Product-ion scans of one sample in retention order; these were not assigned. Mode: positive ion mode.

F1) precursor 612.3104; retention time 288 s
146.058 85
180.100 214
188.072 76
190.080 119
202.083 750
203.086 85
222.047 53
303.170 254
304.166 67
313.151 999
314.156 200
325.152 687
326.163 56
343.160 58
344.175 59
347.134 61
468.255 78
490.230 98

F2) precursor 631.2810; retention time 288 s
180.095 100
204.036 133
222.043 133
236.057 103
240.051 100
303.169 175
329.119 146
341.126 150
347.064 96
347.128 606
348.138 139
351.124 100
359.124 188
365.136 500
377.132 182
467.207 113
508.212 175
631.280 999

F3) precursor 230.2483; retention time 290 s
83.086 61
99.961 79
174.179 88
189.048 88
230.249 999

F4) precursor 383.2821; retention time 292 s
171.138 999
172.141 102
365.253 126
366.255 28

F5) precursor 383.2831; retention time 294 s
151.075 48
171.137 999
172.140 97
363.304 27
364.297 30
365.252 159
366.250 24
381.189 30
381.254 24
381.304 32

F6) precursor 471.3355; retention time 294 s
89.059 28
133.084 39
171.137 999
172.141 124
453.305 171
454.310 42
469.206 27
471.333 41

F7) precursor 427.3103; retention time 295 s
133.083 40
171.138 999
172.142 112
173.143 22
409.280 130
410.278 42

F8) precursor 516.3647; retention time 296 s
89.059 42
133.085 38
171.138 999
172.140 115
177.112 29
497.332 197
498.336 44
514.359 247

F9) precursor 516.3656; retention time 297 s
89.060 43
133.085 40
171.138 999
172.140 109
177.113 20
497.334 179
498.335 54
514.359 208

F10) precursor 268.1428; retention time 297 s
85.062 60
124.988 49
139.045 69
152.058 65
161.059 52
163.029 74
171.143 124
174.071 155
183.079 123
189.041 69
196.076 67
199.097 58
205.093 150
208.066 50
219.139 47
233.072 124
234.045 67
268.143 999

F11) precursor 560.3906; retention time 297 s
89.059 58
133.085 55
171.137 999
172.141 99
177.111 27
541.357 239
542.359 69
558.385 482
560.389 35

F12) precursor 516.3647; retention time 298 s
89.060 44
133.085 52
171.137 999
172.141 105
177.112 26
497.331 170
498.337 37
514.361 214

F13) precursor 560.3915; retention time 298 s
89.059 45
133.085 58
171.137 999
172.140 108
177.113 29
541.358 174
542.359 38
558.384 363
560.393 23

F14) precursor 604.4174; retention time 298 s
89.059 41
133.085 74
171.138 999
172.141 97
177.112 22
585.385 135
586.384 46
602.412 453
604.422 34

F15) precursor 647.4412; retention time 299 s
89.059 73
133.085 54
171.137 999
172.141 99
177.109 24
629.411 104
630.411 49
647.444 171

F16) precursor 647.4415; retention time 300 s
89.059 49
133.085 76
171.137 999
172.140 90
177.111 28
629.410 114
630.415 35
647.439 194

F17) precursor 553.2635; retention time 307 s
131.083 178
151.108 163
159.118 157
173.130 468
174.142 178
191.145 151
373.205 255
412.190 166
433.215 270
435.199 282
436.204 172
473.232 285
474.243 231
491.224 154
493.254 228
495.219 368
551.347 193
553.267 999

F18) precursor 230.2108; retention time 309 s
117.072 87
127.033 66
135.081 61
165.169 46
178.018 66
184.200 57
202.218 286
203.225 66
212.210 68
212.237 151
215.082 37
230.213 999

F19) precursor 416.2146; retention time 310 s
83.046 24
103.036 29
117.071 33
119.084 999
120.088 53
121.091 36
135.080 156
136.085 32
140.819 28
185.119 24
250.983 25
277.008 30
285.228 29
355.264 30
373.270 52
379.301 25
391.149 118
409.152 44

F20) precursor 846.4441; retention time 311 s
119.087 320
136.079 88
263.077 86
263.122 76
281.138 126
326.043 105
357.151 76
415.211 341
416.217 122
417.211 79
432.238 169
437.157 131
437.196 999
678.938 79
723.298 74
808.040 76
842.487 69
844.794 72

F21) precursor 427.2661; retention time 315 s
109.101 41
198.055 54
211.207 53
222.974 41
227.092 47
227.163 40
229.217 111
241.158 60
254.246 36
285.240 999
286.246 170
287.247 103
294.216 39
351.133 42
365.205 128
408.256 95
409.242 55
427.267 100

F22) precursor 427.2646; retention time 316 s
97.062 78
98.983 95
117.981 78
163.129 88
216.063 107
247.172 90
254.251 239
255.249 127
285.242 999
286.242 385
332.993 110
357.147 110
365.214 117
408.251 378
409.247 190
425.135 129
425.191 90
425.264 117

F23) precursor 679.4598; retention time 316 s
123.117 31
158.993 30
175.133 32
177.114 28
183.147 34
211.206 40
275.082 36
307.262 29
335.131 41
341.238 34
357.146 37
363.163 36
437.181 32
550.817 30
587.653 44
607.274 29
677.427 32
679.459 999

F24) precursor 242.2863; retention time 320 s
85.103 685
95.081 657
138.101 714
179.090 599
181.158 571
183.172 999
185.148 514
207.049 571

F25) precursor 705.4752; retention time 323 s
135.116 55
149.135 31
163.146 28
173.132 37
187.147 35
203.178 52
215.177 26
221.152 58
243.212 27
337.249 47
339.265 64
355.262 156
356.263 34
357.278 999
358.283 263
359.286 24
373.274 71
374.283 33

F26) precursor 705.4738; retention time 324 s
147.117 45
195.145 67
201.162 72
213.162 47
243.212 52
247.167 55
275.199 47
337.248 50
338.254 57
339.274 60
340.272 70
355.260 194
356.266 71
357.279 999
358.284 217
373.273 292
374.279 49
375.287 78

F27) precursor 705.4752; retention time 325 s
145.099 60
147.114 52
149.091 59
185.129 51
189.165 52
209.150 72
215.179 89
229.159 59
247.164 55
337.254 58
339.270 125
355.263 361
356.269 69
357.278 999
358.279 324
359.287 72
373.272 221
375.286 121

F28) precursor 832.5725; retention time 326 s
107.090 59
149.102 56
184.071 69
216.062 73
299.258 371
300.263 90
336.161 73
437.192 53
440.201 52
440.278 999
441.284 254
455.224 52
478.214 53
499.240 76
515.151 59
685.000 57
813.094 57
829.361 50

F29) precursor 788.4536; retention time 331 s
101.071 101
195.005 101
220.014 152
287.225 108
349.279 101
401.184 216
419.223 628
420.218 209
462.259 999
463.261 331
466.898 125
473.320 192
474.153 118
481.265 135
501.331 101
691.452 111
695.320 101
708.430 118

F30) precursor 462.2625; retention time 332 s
157.108 132
159.117 142
175.147 148
199.130 151
202.111 132
264.110 139
299.262 217
300.127 132
339.242 167
339.263 154
400.133 123
401.201 129
419.221 949
435.149 148
437.185 139
440.158 183
459.314 158
462.256 999

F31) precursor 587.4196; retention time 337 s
89.060 52
133.085 60
177.112 21
199.169 999
200.172 130
569.388 223
570.394 65
587.420 151

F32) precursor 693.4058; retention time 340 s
95.082 32
199.168 41
200.174 29
255.033 32
265.177 29
351.188 29
353.220 30
369.083 38
371.171 55
495.232 29
530.228 32
635.395 73
648.765 36
690.223 31
690.469 41
691.223 32
691.332 43
693.407 999

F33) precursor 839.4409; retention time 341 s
133.085 65
201.167 44
251.036 39
265.264 39
303.114 50
410.182 49
473.296 39
502.992 42
719.214 44
720.482 39
737.512 87
738.512 260
739.504 156
740.489 43
759.537 84
760.552 95
837.574 86
839.445 999

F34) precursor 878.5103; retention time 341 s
135.114 29
177.115 33
234.044 31
313.269 43
419.086 28
487.771 38
661.359 33
763.498 33
777.586 66
778.582 44
781.529 999
782.532 418
783.546 117
803.572 41
863.513 33
869.465 30
876.404 36
876.510 38

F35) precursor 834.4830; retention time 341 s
124.081 48
141.063 49
169.196 81
199.168 106
232.049 49
314.276 47
349.173 52
508.174 55
508.256 48
654.285 48
737.448 106
737.504 999
738.508 601
739.514 73
740.572 70
759.546 60
831.489 55
834.480 62

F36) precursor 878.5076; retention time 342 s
117.069 42
185.140 48
222.986 42
229.108 41
259.187 41
261.175 45
397.226 42
549.306 42
666.358 42
763.506 59
777.576 110
778.583 85
781.295 48
781.446 71
781.526 999
782.534 372
783.532 168
866.043 51

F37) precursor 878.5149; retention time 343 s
89.065 45
157.099 52
177.122 45
267.155 64
281.185 42
371.168 69
455.293 41
485.737 45
531.268 42
550.848 47
710.757 42
763.527 45
777.610 74
781.527 999
782.529 505
783.539 154
784.534 99
852.400 53

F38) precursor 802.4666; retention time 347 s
83.049 94
120.970 67
220.113 73
246.176 84
303.195 77
313.269 290
415.182 98
415.217 80
433.235 569
434.232 120
476.274 999
477.277 173
637.363 80
690.977 65
764.098 73
795.910 82
798.399 77
800.444 69

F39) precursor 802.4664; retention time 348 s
89.055 105
133.087 72
177.110 64
197.054 58
319.108 62
370.066 64
382.356 66
407.033 62
433.235 591
454.289 131
468.290 66
476.203 72
476.274 999
477.230 68
477.280 352
682.406 72
743.381 60
799.398 92

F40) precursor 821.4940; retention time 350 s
89.061 92
133.102 90
142.176 102
221.140 152
351.321 100
393.171 87
407.242 90
478.274 102
498.253 270
515.124 90
597.789 82
634.242 107
737.500 107
748.464 82
749.871 82
759.393 135
819.527 87
821.487 999

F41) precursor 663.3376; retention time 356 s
87.047 32
89.064 41
102.068 42
133.086 65
164.928 31
166.095 29
227.178 38
267.188 30
323.256 32
410.179 30
543.384 99
547.287 36
548.413 33
577.294 30
583.446 82
660.487 61
661.418 95
663.335 999

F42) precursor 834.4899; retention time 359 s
89.060 32
179.086 24
339.262 23
539.295 22
587.656 22
697.379 22
717.357 21
719.481 34
732.543 36
732.602 22
734.558 33
737.502 999
738.377 25
738.507 373
739.446 25
739.516 77
759.541 29
817.462 29

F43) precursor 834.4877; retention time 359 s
147.115 33
199.174 22
211.147 22
279.213 26
292.072 23
399.257 26
716.515 47
719.486 59
733.561 34
735.508 26
737.502 999
738.512 412
739.512 130
790.344 23
818.455 27
821.463 23
831.968 23
832.494 24

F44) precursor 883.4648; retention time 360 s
89.060 66
90.063 27
239.086 30
288.294 24
353.219 30
407.163 23
494.207 29
763.525 104
764.544 40
781.526 30
781.554 29
782.535 326
783.539 118
784.529 55
803.578 91
804.583 36
880.071 24
883.467 999

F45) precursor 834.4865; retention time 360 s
279.212 57
297.220 30
339.227 33
399.253 34
418.216 28
481.212 24
490.288 25
719.487 43
733.550 48
734.544 46
734.594 26
737.502 999
738.188 32
738.510 320
739.511 186
740.530 29
760.397 28
761.374 24

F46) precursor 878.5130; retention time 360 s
141.066 24
763.513 52
777.568 52
778.571 28
781.417 31
781.531 999
782.530 317
783.537 87
797.495 26
803.576 21
861.507 27
875.566 24

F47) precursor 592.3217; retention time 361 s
120.080 20
180.101 219
226.106 21
229.194 24
272.112 25
273.160 77
274.164 38
289.216 29
299.140 130
301.155 999
302.158 174
303.168 263
304.173 27
466.235 129
529.304 21
589.309 21
592.321 87

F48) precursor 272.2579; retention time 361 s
87.046 74
113.094 83
121.063 47
191.022 68
206.931 178
210.917 65
223.066 95
230.134 68
230.247 531
231.251 273
255.243 98
270.272 50
272.256 999

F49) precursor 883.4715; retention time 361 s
81.038 44
85.102 55
89.058 51
133.083 98
177.110 48
438.296 43
544.316 46
709.403 42
763.526 82
764.533 49
781.522 48
782.534 435
783.531 165
784.540 84
803.578 61
804.588 62
881.405 76
883.466 999

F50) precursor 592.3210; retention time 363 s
124.078 20
180.102 209
181.108 26
273.160 64
299.139 76
300.140 24
301.154 999
302.157 152
303.169 351
304.174 72
466.232 156
467.238 37
553.875 25
554.374 25
592.323 102

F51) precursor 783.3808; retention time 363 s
133.085 325
143.087 207
171.138 273
247.205 166
251.085 128
385.172 142
445.297 138
479.288 180
543.302 142
603.322 159
661.363 207
663.416 159
721.391 176
732.452 328
732.950 173
768.491 142
781.400 999
783.388 802

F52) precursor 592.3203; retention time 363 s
89.059 31
180.102 292
214.145 21
273.157 66
299.139 89
300.141 25
301.155 999
302.156 167
303.170 450
304.172 69
466.235 118
467.233 37
592.326 90

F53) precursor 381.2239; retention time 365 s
109.098 69
125.018 76
131.080 79
172.141 96
175.149 157
234.114 64
236.240 59
261.194 84
264.213 96
277.004 64
319.184 74
321.199 438
322.212 59
343.121 91
359.210 62
360.349 74
366.127 74
381.221 999

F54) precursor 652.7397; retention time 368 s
85.099 285
87.046 193
89.058 664
121.064 267
133.086 650
144.079 219
177.112 423
188.103 244
221.138 325
232.130 207
247.205 267
291.228 331
407.200 219
451.237 176
645.731 176
650.748 413
651.092 163
652.733 999

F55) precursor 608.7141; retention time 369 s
85.099 249
87.043 168
89.060 604
121.063 319
133.086 999
144.077 279
165.092 187
166.092 270
177.112 678
188.101 208
210.116 224
221.141 160
247.207 266
291.231 270
407.202 204
451.231 316
601.046 176
606.718 303

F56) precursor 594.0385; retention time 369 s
89.059 134
133.086 131
166.090 55
177.112 109
180.101 249
221.138 39
247.205 62
273.159 59
291.231 51
299.139 42
301.154 999
302.157 216
303.168 246
304.171 73
466.233 72
591.316 98
592.328 41
594.034 56

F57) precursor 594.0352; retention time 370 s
85.101 47
89.059 100
133.085 118
177.111 70
180.102 241
221.135 45
247.205 41
273.158 64
291.231 42
301.154 999
302.157 225
303.168 375
304.172 72
466.236 82
591.315 140
592.325 104
592.376 46
594.028 86

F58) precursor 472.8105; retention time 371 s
89.058 102
90.063 20
95.084 32
109.103 25
133.086 69
166.090 25
177.111 30
183.176 63
188.104 49
210.118 28
227.200 999
228.204 106
464.298 30
472.803 22

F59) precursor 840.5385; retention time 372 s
133.085 13
227.200 57
228.203 37
229.206 14
639.358 26
836.583 39
837.499 43
837.585 14
838.005 38
838.511 24
840.538 999

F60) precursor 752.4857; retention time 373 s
227.201 20
228.203 28
229.206 13
551.300 26
749.451 44
749.531 13
749.954 41
750.453 21
752.486 999

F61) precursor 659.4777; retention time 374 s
89.059 57
133.085 72
177.112 23
227.200 999
228.204 145
641.448 88
642.451 34
659.478 150

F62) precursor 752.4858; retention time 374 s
227.200 36
228.206 18
359.295 134
360.297 23
551.302 29
749.451 24
749.951 23
750.453 13
752.486 999

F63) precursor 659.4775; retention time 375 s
89.059 52
133.085 60
177.112 31
227.200 999
228.204 149
641.448 153
642.453 50
659.477 248

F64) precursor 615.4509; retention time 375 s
89.060 39
133.085 48
177.112 22
227.200 999
228.203 152
597.422 110
598.426 42
615.450 128

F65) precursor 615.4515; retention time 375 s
89.059 42
133.085 50
177.111 27
227.200 999
228.203 144
597.421 165
598.426 63
615.451 187

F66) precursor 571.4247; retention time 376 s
89.059 39
133.085 47
227.200 999
228.203 148
553.395 155
554.399 47
571.425 101

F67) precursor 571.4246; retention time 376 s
89.059 38
133.086 44
177.111 24
227.200 999
228.203 159
553.395 211
554.398 59
571.424 130

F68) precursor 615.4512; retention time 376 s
89.059 40
133.085 52
177.111 24
227.200 999
228.203 151
597.421 124
598.424 35
615.450 147

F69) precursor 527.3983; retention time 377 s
89.060 27
133.086 27
227.200 999
228.203 147
509.368 134
510.372 40
527.398 43

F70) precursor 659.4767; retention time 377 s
89.059 63
133.085 57
177.111 23
227.200 999
228.204 161
641.448 89
642.451 36
659.478 169

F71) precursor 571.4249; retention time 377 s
89.059 32
133.085 38
227.200 999
228.203 142
553.395 143
554.399 46
571.424 92

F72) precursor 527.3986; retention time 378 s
89.059 30
133.085 35
227.200 999
228.203 144
509.369 143
510.373 45
527.397 48

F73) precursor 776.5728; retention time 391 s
89.058 250
121.067 89
133.086 309
135.120 150
177.111 194
301.157 159
302.157 183
332.259 125
343.165 96
419.235 219
485.341 94
659.473 177
677.486 210
678.498 127
721.406 112
759.555 228
773.461 92
776.578 999

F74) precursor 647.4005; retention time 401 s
85.100 27
157.089 22
177.113 21
227.199 39
228.201 28
283.180 24
433.273 20
449.274 22
465.314 24
585.356 25
623.409 22
644.412 56
644.456 37
645.357 28
645.404 59
645.458 24
645.897 39
647.398 999

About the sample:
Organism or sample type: Homo sapiens
Acquired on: maXis impact HD
Material: stool (fecal swab)
Extract: 90% ethanol-water
Method: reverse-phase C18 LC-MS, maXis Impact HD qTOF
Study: American Gut Phase 1 - Metabolomics
